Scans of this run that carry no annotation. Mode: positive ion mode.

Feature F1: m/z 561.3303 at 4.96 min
231.126 <413> 365.729 <406> 388.895 <436> 401.234 <543> 413.315 <416> 445.254 <516> 459.265 <453> 543.308 <719> 559.343 <450> 561.334 <999>

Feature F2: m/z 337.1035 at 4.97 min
124.110 <147> 125.107 <122> 216.106 <161> 225.074 <125> 234.940 <141> 261.195 <128> 303.183 <119> 335.223 <151> 335.301 <133> 337.102 <999>

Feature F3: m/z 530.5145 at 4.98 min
123.040 <478> 191.130 <455> 317.194 <637> 322.861 <440> 394.203 <520> 395.050 <571> 395.483 <656> 476.800 <579> 498.508 <482> 510.007 <999>

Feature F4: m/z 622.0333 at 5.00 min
184.077 <101> 233.121 <95> 311.947 <138> 374.809 <108> 475.994 <103> 578.374 <110> 579.140 <95> 595.838 <108> 599.546 <100> 622.026 <999>

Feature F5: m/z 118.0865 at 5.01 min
118.036 <424> 118.088 <999>

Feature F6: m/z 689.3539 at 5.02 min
89.060 <592> 261.164 <452> 297.192 <432> 311.191 <539> 347.245 <448> 417.714 <530> 525.979 <477> 607.386 <559> 687.364 <485> 689.361 <999>

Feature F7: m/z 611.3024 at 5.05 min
87.044 <289> 133.087 <439> 153.108 <205> 179.113 <293> 264.021 <208> 284.850 <195> 309.130 <205> 344.837 <236> 434.326 <229> 611.310 <999>

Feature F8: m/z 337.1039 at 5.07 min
113.096 <102> 125.097 <153> 170.993 <132> 203.104 <145> 276.829 <127> 299.114 <117> 318.138 <187> 321.204 <153> 335.214 <375> 337.105 <999>

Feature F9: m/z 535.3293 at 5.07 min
117.088 <231> 148.105 <96> 161.119 <164> 271.925 <108> 515.255 <121> 532.343 <142> 533.213 <129> 533.310 <121> 533.365 <161> 535.323 <999>

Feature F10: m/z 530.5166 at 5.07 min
103.077 <999> 117.094 <790> 147.104 <887> 165.088 <559> 233.078 <406> 266.122 <432> 288.111 <428> 457.146 <525> 507.509 <693> 508.000 <708>

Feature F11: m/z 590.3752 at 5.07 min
103.078 <417> 147.099 <999> 219.172 <417> 255.116 <464> 387.240 <389> 413.709 <429> 447.781 <425> 538.934 <507> 571.346 <527> 575.300 <401>

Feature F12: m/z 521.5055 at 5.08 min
89.059 <419> 103.080 <264> 122.105 <253> 133.092 <277> 454.692 <292> 486.267 <256> 498.499 <264> 498.991 <453> 507.507 <599> 519.332 <999>

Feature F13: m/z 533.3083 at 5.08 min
147.097 <476> 241.865 <327> 259.137 <322> 410.276 <357> 415.206 <327> 498.482 <359> 507.473 <366> 531.317 <325> 531.365 <655> 533.316 <999>

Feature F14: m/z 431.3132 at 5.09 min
107.093 <160> 119.087 <161> 132.056 <187> 254.247 <999> 297.136 <288> 298.272 <600> 372.366 <207> 373.050 <171> 429.191 <161> 431.317 <258>

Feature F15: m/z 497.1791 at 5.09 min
155.066 <340> 232.217 <446> 249.018 <412> 277.072 <508> 311.259 <330> 355.338 <360> 400.017 <336> 438.283 <343> 442.991 <326> 497.185 <999>

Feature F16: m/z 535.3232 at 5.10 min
170.092 <155> 219.163 <155> 309.191 <154> 335.062 <179> 336.882 <147> 515.828 <153> 533.207 <169> 533.296 <432> 533.347 <347> 535.325 <999>

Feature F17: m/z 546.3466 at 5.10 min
103.075 <731> 105.067 <805> 133.082 <708> 147.108 <999> 177.115 <798> 191.090 <753> 417.227 <731> 515.501 <745> 526.990 <723> 546.354 <805>

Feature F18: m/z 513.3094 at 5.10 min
161.113 <460> 165.102 <330> 330.966 <383> 406.828 <380> 439.181 <318> 441.511 <345> 498.501 <410> 507.499 <498> 511.275 <398> 513.308 <999>

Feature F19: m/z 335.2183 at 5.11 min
91.055 <80> 93.069 <84> 95.048 <72> 123.043 <77> 273.107 <87> 274.166 <75> 279.883 <106> 280.884 <88> 329.179 <81> 335.221 <999>

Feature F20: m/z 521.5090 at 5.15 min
110.099 <305> 181.079 <222> 349.198 <338> 493.544 <201> 498.493 <226> 498.997 <451> 507.507 <694> 516.514 <234> 519.288 <497> 519.329 <999>

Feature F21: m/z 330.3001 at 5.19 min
123.115 <583> 149.067 <722> 155.105 <649> 187.105 <583> 206.881 <678> 232.924 <554> 256.135 <999> 257.102 <787> 298.887 <635> 312.230 <875>

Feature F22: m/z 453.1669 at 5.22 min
89.058 <733> 105.028 <664> 189.095 <664> 281.899 <645> 284.907 <658> 383.294 <797> 393.307 <689> 408.189 <626> 409.272 <999> 427.283 <898>

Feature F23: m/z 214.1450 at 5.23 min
98.976 <491> 123.113 <384> 135.076 <340> 154.110 <394> 205.136 <729> 214.144 <999>

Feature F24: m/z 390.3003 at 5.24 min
219.984 <48> 268.262 <999> 290.244 <120> 308.124 <66> 324.225 <67> 335.304 <522> 337.172 <47> 368.759 <52> 381.278 <116> 390.302 <325>

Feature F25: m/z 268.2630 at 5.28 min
114.096 <139> 123.077 <85> 155.109 <94> 167.109 <109> 226.121 <120> 250.189 <82> 252.739 <53> 268.261 <999>

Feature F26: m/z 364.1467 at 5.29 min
136.918 <172> 154.933 <368> 172.944 <417> 190.952 <186> 341.130 <999> 342.133 <241> 345.127 <163> 359.144 <930> 360.149 <201> 364.144 <377>

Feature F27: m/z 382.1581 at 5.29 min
131.973 <232> 136.924 <182> 190.951 <440> 305.112 <210> 323.118 <400> 341.130 <856> 359.145 <999> 364.153 <185> 380.120 <215> 382.161 <436>

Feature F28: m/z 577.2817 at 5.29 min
213.170 <52> 276.238 <36> 311.127 <999> 312.130 <135> 313.131 <38> 329.134 <145> 365.134 <37> 459.229 <43> 561.375 <53> 575.334 <46>

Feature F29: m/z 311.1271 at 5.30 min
142.941 <226> 160.947 <43> 173.092 <64> 178.962 <42> 189.108 <43> 195.117 <64> 245.071 <49> 257.187 <40> 285.086 <43> 311.124 <999>

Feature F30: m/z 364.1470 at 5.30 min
140.908 <160> 190.961 <206> 196.966 <212> 214.979 <119> 305.106 <126> 341.132 <999> 345.121 <160> 359.139 <560> 360.139 <183> 362.161 <114>

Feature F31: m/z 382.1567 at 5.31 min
113.964 <210> 136.920 <180> 190.952 <318> 196.967 <174> 341.133 <999> 359.143 <911> 364.145 <192> 377.145 <293> 380.247 <171> 382.162 <425>

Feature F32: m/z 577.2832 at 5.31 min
93.070 <56> 117.089 <66> 142.936 <56> 255.141 <48> 311.127 <999> 312.127 <208> 313.119 <81> 329.141 <118> 526.377 <48> 575.354 <52>

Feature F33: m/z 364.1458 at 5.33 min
176.966 <157> 190.954 <573> 192.880 <208> 208.965 <434> 323.117 <140> 341.133 <999> 342.133 <158> 344.875 <316> 359.142 <943> 359.188 <150>

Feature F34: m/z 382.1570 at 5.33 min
131.973 <159> 172.942 <159> 177.140 <147> 190.953 <378> 208.959 <286> 305.117 <256> 341.129 <999> 359.144 <642> 377.155 <180> 382.156 <211>

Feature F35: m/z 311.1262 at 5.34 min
103.055 <20> 142.942 <36> 147.112 <26> 178.169 <23> 267.166 <22> 268.262 <36> 277.211 <28> 299.267 <26> 301.176 <36> 311.125 <999>

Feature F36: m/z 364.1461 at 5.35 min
178.964 <207> 190.952 <275> 208.964 <449> 256.150 <263> 265.164 <223> 341.129 <612> 341.422 <211> 344.267 <215> 345.125 <259> 359.147 <999>

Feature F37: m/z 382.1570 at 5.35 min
138.915 <238> 208.965 <179> 229.070 <157> 305.104 <272> 341.131 <999> 342.138 <157> 359.141 <811> 364.144 <519> 377.150 <290> 382.162 <266>

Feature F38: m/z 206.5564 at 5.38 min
105.033 <999> 105.056 <25> 106.036 <116> 160.990 <216> 179.003 <66> 188.982 <27> 195.051 <97> 197.009 <213> 198.018 <25> 204.054 <106>

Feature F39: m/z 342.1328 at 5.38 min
105.032 <941> 149.062 <654> 190.955 <365> 212.991 <219> 240.232 <281> 265.017 <197> 278.282 <213> 283.025 <999> 308.293 <421> 340.110 <699>

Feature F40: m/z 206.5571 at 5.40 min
105.033 <999> 106.038 <108> 160.994 <65> 177.039 <28> 179.003 <50> 186.041 <20> 195.049 <118> 197.013 <136> 199.023 <24> 204.054 <33>

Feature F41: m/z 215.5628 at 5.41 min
105.035 <999> 106.033 <221> 160.990 <178> 178.998 <148> 188.993 <86> 193.001 <98> 195.045 <82> 197.013 <270> 204.053 <69> 209.080 <123>

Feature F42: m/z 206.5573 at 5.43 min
105.034 <999> 160.991 <78> 161.988 <104> 164.092 <98> 178.123 <91> 188.978 <101> 195.052 <394> 195.154 <107> 197.017 <254> 200.988 <131>

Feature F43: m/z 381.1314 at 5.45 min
96.984 <83> 102.004 <64> 111.079 <64> 229.188 <66> 240.124 <85> 305.112 <67> 343.126 <69> 350.885 <110> 351.396 <78> 381.131 <999>

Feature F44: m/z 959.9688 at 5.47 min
185.122 <290> 281.159 <278> 283.095 <257> 437.296 <245> 477.781 <295> 689.731 <222> 696.174 <232> 839.210 <250> 871.618 <278> 959.962 <999>

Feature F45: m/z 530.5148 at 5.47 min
231.051 <540> 279.070 <459> 300.146 <459> 331.140 <469> 377.193 <655> 380.150 <483> 433.207 <492> 498.502 <531> 503.736 <617> 507.495 <999>

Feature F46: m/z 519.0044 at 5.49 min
121.095 <384> 131.106 <381> 277.344 <378> 367.151 <355> 395.485 <426> 404.797 <397> 415.913 <407> 498.493 <566> 507.494 <999> 517.304 <511>

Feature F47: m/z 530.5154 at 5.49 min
103.073 <293> 123.042 <421> 231.099 <337> 281.144 <301> 349.157 <310> 359.193 <320> 359.934 <342> 393.251 <288> 498.500 <339> 507.502 <999>

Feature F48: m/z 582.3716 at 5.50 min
103.076 <999> 159.062 <584> 209.054 <758> 307.146 <594> 377.234 <589> 382.322 <594> 403.956 <635> 407.878 <584> 503.816 <738> 573.821 <646>

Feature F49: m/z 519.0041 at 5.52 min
153.002 <310> 261.882 <279> 399.147 <249> 433.945 <249> 480.473 <271> 498.495 <388> 507.494 <999> 517.278 <344> 517.320 <540> 517.372 <364>

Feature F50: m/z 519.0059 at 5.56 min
215.056 <422> 230.137 <288> 480.480 <314> 498.492 <619> 499.008 <299> 499.145 <311> 507.493 <999> 516.372 <382> 516.505 <369> 517.312 <425>

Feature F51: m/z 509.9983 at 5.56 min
122.106 <784> 139.111 <754> 175.132 <706> 195.092 <999> 242.104 <574> 247.934 <921> 416.185 <616> 429.165 <748> 454.925 <718> 507.502 <832>

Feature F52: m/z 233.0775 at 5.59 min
176.077 <98> 189.042 <123> 205.931 <119> 217.188 <47> 233.078 <999>

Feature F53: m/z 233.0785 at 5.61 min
111.041 <79> 172.911 <189> 197.129 <137> 203.028 <154> 204.934 <154> 216.118 <86> 225.075 <172> 233.077 <999>

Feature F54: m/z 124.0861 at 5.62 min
83.049 <166> 106.608 <25> 124.087 <999>

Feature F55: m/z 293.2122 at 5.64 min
115.072 <589> 151.110 <919> 163.090 <295> 176.112 <687> 177.124 <446> 177.159 <999> 226.945 <455> 268.092 <705> 275.254 <455> 277.205 <732>

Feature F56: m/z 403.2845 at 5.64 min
183.128 <290> 226.153 <220> 261.169 <502> 262.098 <293> 286.180 <242> 287.192 <529> 367.146 <928> 385.146 <442> 401.229 <247> 403.280 <999>

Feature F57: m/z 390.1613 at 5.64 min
261.172 <138> 269.180 <157> 287.184 <265> 305.198 <286> 349.144 <133> 367.151 <999> 369.149 <152> 371.136 <131> 385.158 <802> 386.149 <173>

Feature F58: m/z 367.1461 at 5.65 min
225.151 <107> 243.163 <162> 259.160 <88> 261.174 <158> 279.187 <52> 287.187 <303> 305.198 <175> 323.213 <107> 349.141 <134> 367.147 <999>

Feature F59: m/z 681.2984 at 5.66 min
355.152 <218> 371.119 <119> 373.163 <70> 407.139 <124> 469.089 <64> 487.096 <69> 521.378 <91> 599.338 <71> 601.343 <257> 681.300 <999>

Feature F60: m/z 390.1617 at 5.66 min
217.078 <135> 241.147 <229> 245.147 <144> 261.180 <160> 287.189 <542> 293.203 <163> 309.195 <217> 367.148 <999> 385.157 <497> 386.168 <226>

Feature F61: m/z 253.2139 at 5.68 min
115.074 <108> 133.098 <59> 192.878 <122> 198.928 <30> 216.953 <163> 217.194 <136> 233.105 <172> 234.121 <27> 253.216 <999>

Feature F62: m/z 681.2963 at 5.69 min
355.150 <289> 356.159 <63> 389.125 <111> 407.136 <139> 469.073 <84> 487.097 <174> 521.399 <122> 601.334 <100> 679.366 <85> 681.297 <999>

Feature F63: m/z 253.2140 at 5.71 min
85.063 <130> 113.138 <120> 151.152 <133> 157.101 <115> 181.121 <118> 217.194 <205> 234.150 <99> 236.210 <109> 237.230 <238> 253.214 <999>

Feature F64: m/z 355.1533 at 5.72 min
109.101 <48> 135.114 <42> 142.937 <109> 173.012 <57> 187.137 <58> 249.137 <38> 293.099 <38> 350.303 <45> 353.195 <39> 355.152 <999>

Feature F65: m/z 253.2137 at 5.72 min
95.088 <231> 107.084 <130> 123.114 <97> 135.116 <108> 173.128 <222> 212.116 <108> 237.221 <104> 238.082 <24> 238.880 <67> 253.214 <999>

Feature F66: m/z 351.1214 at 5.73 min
99.116 <127> 161.010 <141> 239.131 <124> 253.215 <495> 268.128 <133> 274.172 <127> 313.215 <137> 349.232 <259> 349.276 <123> 351.120 <999>

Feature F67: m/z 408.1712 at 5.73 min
259.153 <182> 261.177 <190> 279.185 <217> 287.193 <315> 303.159 <415> 305.198 <361> 349.133 <303> 367.144 <721> 385.156 <999> 386.158 <222>

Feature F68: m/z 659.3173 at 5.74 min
243.161 <150> 269.184 <229> 287.191 <341> 305.209 <149> 349.135 <136> 367.146 <575> 385.157 <522> 503.424 <182> 579.359 <999> 580.364 <477>

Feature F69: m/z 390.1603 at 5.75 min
261.175 <210> 269.176 <210> 269.249 <283> 283.175 <183> 287.190 <432> 305.199 <353> 367.140 <632> 385.155 <999> 386.161 <249> 388.342 <564>

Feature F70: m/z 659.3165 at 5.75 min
149.092 <89> 225.151 <95> 233.116 <83> 287.188 <170> 305.204 <102> 367.144 <130> 385.149 <237> 579.362 <999> 580.358 <273> 657.435 <102>

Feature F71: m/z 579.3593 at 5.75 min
175.105 <180> 208.071 <173> 259.189 <172> 269.170 <168> 304.117 <190> 367.141 <278> 556.992 <175> 577.334 <461> 577.375 <221> 579.351 <999>

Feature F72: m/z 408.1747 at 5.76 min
127.152 <139> 221.093 <171> 250.939 <135> 287.190 <188> 303.171 <399> 305.204 <226> 367.146 <830> 368.149 <146> 385.157 <999> 389.309 <124>

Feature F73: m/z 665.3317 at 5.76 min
95.056 <95> 133.097 <108> 142.936 <94> 353.252 <89> 355.153 <999> 356.157 <154> 357.158 <86> 549.587 <85> 552.372 <100> 663.372 <171>

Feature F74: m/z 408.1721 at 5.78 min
189.130 <240> 269.178 <170> 287.193 <228> 303.164 <339> 366.718 <178> 367.146 <477> 368.165 <228> 385.153 <999> 386.159 <321> 406.239 <198>

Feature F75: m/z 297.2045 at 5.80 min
93.068 <75> 145.057 <95> 237.113 <69> 253.206 <85> 255.230 <84> 262.044 <74> 273.160 <121> 281.178 <85> 295.224 <411> 297.205 <999>

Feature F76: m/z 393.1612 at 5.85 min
149.025 <203> 241.148 <208> 287.192 <311> 297.242 <999> 298.243 <438> 331.219 <815> 332.219 <208> 349.229 <392> 377.192 <225> 393.162 <563>

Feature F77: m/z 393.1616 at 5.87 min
225.151 <261> 243.171 <299> 261.172 <425> 287.188 <402> 297.240 <999> 313.205 <345> 331.220 <676> 349.235 <251> 377.189 <444> 393.166 <504>

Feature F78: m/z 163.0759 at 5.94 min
84.962 <283> 105.035 <795> 143.994 <145> 163.079 <999>

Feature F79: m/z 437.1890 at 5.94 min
225.153 <92> 243.161 <217> 261.178 <105> 287.187 <137> 331.215 <162> 332.221 <101> 341.265 <293> 357.234 <111> 375.241 <274> 437.189 <999>

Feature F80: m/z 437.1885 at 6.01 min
225.154 <117> 243.163 <141> 259.160 <108> 261.174 <101> 287.189 <230> 331.214 <184> 341.270 <232> 375.242 <471> 421.220 <221> 437.189 <999>

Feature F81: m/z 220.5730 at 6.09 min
105.034 <860> 160.991 <246> 172.116 <125> 179.004 <164> 179.128 <190> 188.110 <324> 197.021 <256> 209.066 <171> 215.020 <999> 218.067 <145>

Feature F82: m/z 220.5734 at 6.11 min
99.970 <238> 105.033 <999> 113.032 <118> 160.994 <262> 178.998 <105> 188.987 <147> 197.014 <315> 209.065 <264> 215.026 <257> 217.020 <146>

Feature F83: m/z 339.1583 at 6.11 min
97.100 <78> 142.941 <87> 156.061 <87> 163.072 <78> 225.144 <74> 247.124 <72> 324.179 <70> 337.112 <130> 337.231 <65> 339.156 <999>

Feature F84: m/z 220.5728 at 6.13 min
105.032 <999> 134.011 <252> 157.095 <221> 160.996 <252> 163.077 <356> 189.044 <298> 197.014 <781> 209.067 <708> 215.024 <320> 218.063 <301>

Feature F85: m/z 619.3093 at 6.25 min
239.086 <11> 265.096 <6> 499.356 <103> 500.360 <21> 501.368 <8> 515.360 <9> 539.356 <18> 617.282 <6> 617.367 <55> 619.309 <999>

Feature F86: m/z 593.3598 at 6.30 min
133.086 <112> 177.111 <72> 301.274 <48> 327.198 <87> 495.390 <927> 496.389 <175> 512.416 <344> 513.417 <131> 517.370 <999> 591.250 <27>

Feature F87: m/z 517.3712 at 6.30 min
177.111 <89> 199.125 <66> 389.843 <68> 403.104 <59> 457.827 <54> 496.265 <71> 514.292 <66> 515.330 <68> 515.373 <119> 517.374 <999>

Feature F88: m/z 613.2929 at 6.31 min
189.048 <25> 233.070 <96> 251.078 <53> 277.097 <62> 401.256 <25> 445.281 <27> 489.313 <75> 533.338 <165> 534.342 <47> 613.292 <999>

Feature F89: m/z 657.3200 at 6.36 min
233.073 <45> 251.079 <61> 277.094 <77> 303.109 <58> 445.284 <38> 561.398 <861> 562.399 <228> 563.409 <58> 577.368 <117> 657.320 <999>

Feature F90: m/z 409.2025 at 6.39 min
117.068 <94> 133.102 <98> 196.924 <92> 311.263 <97> 358.230 <106> 359.246 <123> 369.016 <102> 371.253 <100> 407.348 <98> 409.202 <999>

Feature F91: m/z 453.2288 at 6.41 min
133.121 <215> 355.284 <240> 389.257 <188> 390.257 <185> 402.252 <189> 402.784 <233> 403.261 <202> 451.211 <783> 451.302 <178> 453.226 <999>

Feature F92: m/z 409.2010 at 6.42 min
159.115 <648> 181.069 <784> 191.139 <641> 239.944 <648> 311.256 <999> 354.214 <635> 380.208 <623> 391.178 <604> 402.164 <635> 407.180 <598>

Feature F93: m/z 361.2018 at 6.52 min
233.064 <36> 281.244 <999> 281.283 <50> 282.252 <275> 283.248 <87> 299.118 <55> 301.167 <61> 303.119 <73> 319.188 <40> 320.151 <39>

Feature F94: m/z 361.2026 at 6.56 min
89.061 <44> 133.086 <63> 195.123 <246> 212.085 <39> 221.902 <47> 281.243 <999> 282.250 <226> 296.182 <46> 344.818 <45> 351.200 <55>

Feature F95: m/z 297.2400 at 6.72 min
113.095 <285> 141.163 <243> 181.157 <78> 234.910 <171> 263.231 <176> 279.159 <216> 281.252 <105> 295.268 <169> 295.685 <138> 297.240 <999>

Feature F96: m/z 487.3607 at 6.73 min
231.051 <45> 239.145 <38> 295.205 <38> 409.231 <168> 427.215 <65> 479.299 <35> 485.248 <65> 485.275 <41> 485.332 <102> 487.362 <999>

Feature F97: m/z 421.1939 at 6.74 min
162.978 <166> 180.990 <999> 199.000 <161> 237.053 <418> 293.117 <239> 325.271 <348> 341.231 <139> 349.177 <157> 359.245 <299> 367.190 <282>

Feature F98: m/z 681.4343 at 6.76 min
329.200 <13> 351.251 <999> 352.254 <204> 352.360 <11> 353.252 <35> 445.232 <11> 493.328 <22> 678.483 <14> 679.425 <14> 681.435 <606>

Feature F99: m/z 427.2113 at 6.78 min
163.899 <18> 177.107 <19> 311.298 <54> 313.210 <18> 324.331 <24> 325.321 <25> 359.251 <32> 366.184 <19> 425.217 <134> 427.212 <999>

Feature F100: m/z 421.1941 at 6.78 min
99.082 <340> 269.184 <397> 289.210 <290> 315.222 <180> 325.270 <999> 341.245 <250> 359.250 <501> 360.250 <178> 405.217 <257> 421.190 <480>

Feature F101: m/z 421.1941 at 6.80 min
269.183 <450> 271.228 <211> 288.203 <284> 291.234 <225> 325.274 <638> 331.233 <250> 359.242 <999> 405.226 <313> 419.276 <261> 421.190 <667>

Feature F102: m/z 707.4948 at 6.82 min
189.046 <16> 257.151 <15> 318.846 <14> 325.275 <26> 407.242 <18> 465.210 <15> 609.382 <14> 669.159 <14> 705.380 <16> 707.491 <999>

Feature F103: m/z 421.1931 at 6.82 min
95.050 <288> 271.190 <339> 290.894 <252> 325.269 <999> 333.181 <277> 341.262 <266> 359.242 <323> 377.263 <383> 405.740 <228> 421.190 <733>

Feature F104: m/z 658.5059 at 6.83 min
89.060 <153> 133.084 <164> 177.109 <98> 338.126 <69> 459.274 <205> 460.276 <89> 641.434 <67> 641.473 <69> 642.486 <65> 658.509 <999>

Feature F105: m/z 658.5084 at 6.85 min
133.085 <417> 177.112 <189> 232.992 <150> 359.240 <216> 359.278 <166> 439.200 <240> 457.210 <172> 459.270 <153> 655.445 <138> 658.505 <999>

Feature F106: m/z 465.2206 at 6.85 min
207.054 <92> 289.206 <114> 315.217 <216> 369.297 <351> 383.313 <918> 384.318 <251> 385.267 <101> 403.275 <156> 449.247 <116> 465.220 <999>

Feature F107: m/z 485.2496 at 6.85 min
142.937 <64> 269.175 <69> 283.173 <60> 315.219 <53> 365.305 <141> 403.270 <60> 465.218 <254> 466.223 <48> 483.236 <110> 485.253 <999>

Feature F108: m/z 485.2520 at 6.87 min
142.938 <66> 283.177 <234> 284.182 <63> 365.301 <203> 403.277 <40> 465.218 <182> 466.225 <69> 466.395 <40> 483.228 <79> 485.253 <999>

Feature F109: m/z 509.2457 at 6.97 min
269.186 <36> 271.194 <160> 289.205 <75> 315.218 <104> 341.234 <60> 359.247 <115> 403.271 <138> 429.290 <155> 447.301 <140> 509.245 <999>

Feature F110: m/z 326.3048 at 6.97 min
90.054 <151> 121.096 <119> 163.147 <107> 210.104 <92> 285.273 <116> 303.184 <561> 304.181 <105> 308.339 <97> 321.201 <116> 326.301 <999>

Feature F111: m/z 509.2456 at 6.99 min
253.184 <88> 271.194 <134> 287.187 <78> 289.207 <128> 315.219 <75> 359.247 <79> 403.273 <127> 429.290 <132> 447.300 <225> 509.244 <999>

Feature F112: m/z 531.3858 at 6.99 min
133.086 <63> 285.176 <62> 303.183 <193> 395.471 <67> 449.258 <80> 452.405 <65> 513.382 <71> 529.211 <92> 529.355 <163> 531.387 <999>

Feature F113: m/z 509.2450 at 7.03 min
253.185 <43> 271.196 <64> 289.206 <55> 307.218 <44> 315.220 <81> 403.273 <71> 429.286 <86> 447.298 <144> 448.302 <59> 509.245 <999>

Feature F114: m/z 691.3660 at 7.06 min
239.087 <19> 406.289 <24> 435.239 <19> 457.362 <21> 565.812 <21> 571.418 <156> 572.424 <65> 622.281 <22> 689.432 <28> 691.365 <999>

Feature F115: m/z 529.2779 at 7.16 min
198.143 <53> 251.108 <66> 258.107 <60> 294.174 <58> 311.189 <117> 320.193 <72> 329.199 <67> 452.402 <98> 527.349 <68> 529.277 <999>

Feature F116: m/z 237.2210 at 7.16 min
99.083 <199> 109.099 <188> 149.129 <100> 153.158 <86> 219.214 <999> 232.092 <134> 237.218 <901>

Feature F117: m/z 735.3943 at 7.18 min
239.086 <9> 597.338 <9> 615.444 <112> 616.444 <27> 633.458 <14> 634.457 <23> 635.477 <11> 636.464 <9> 733.450 <11> 735.393 <999>

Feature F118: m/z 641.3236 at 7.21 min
233.070 <63> 251.080 <32> 277.095 <79> 353.265 <57> 403.268 <27> 429.292 <27> 517.339 <66> 561.365 <182> 562.376 <72> 641.324 <999>

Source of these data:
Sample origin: Homo sapiens
Instrument: maXis
Method: C18 reverse phase, ESI positive, maXis
Extract: ethanol-water 1:1
Clinical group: healthy
Material: facial skin swab
Project: Shiseido skin samples
MassIVE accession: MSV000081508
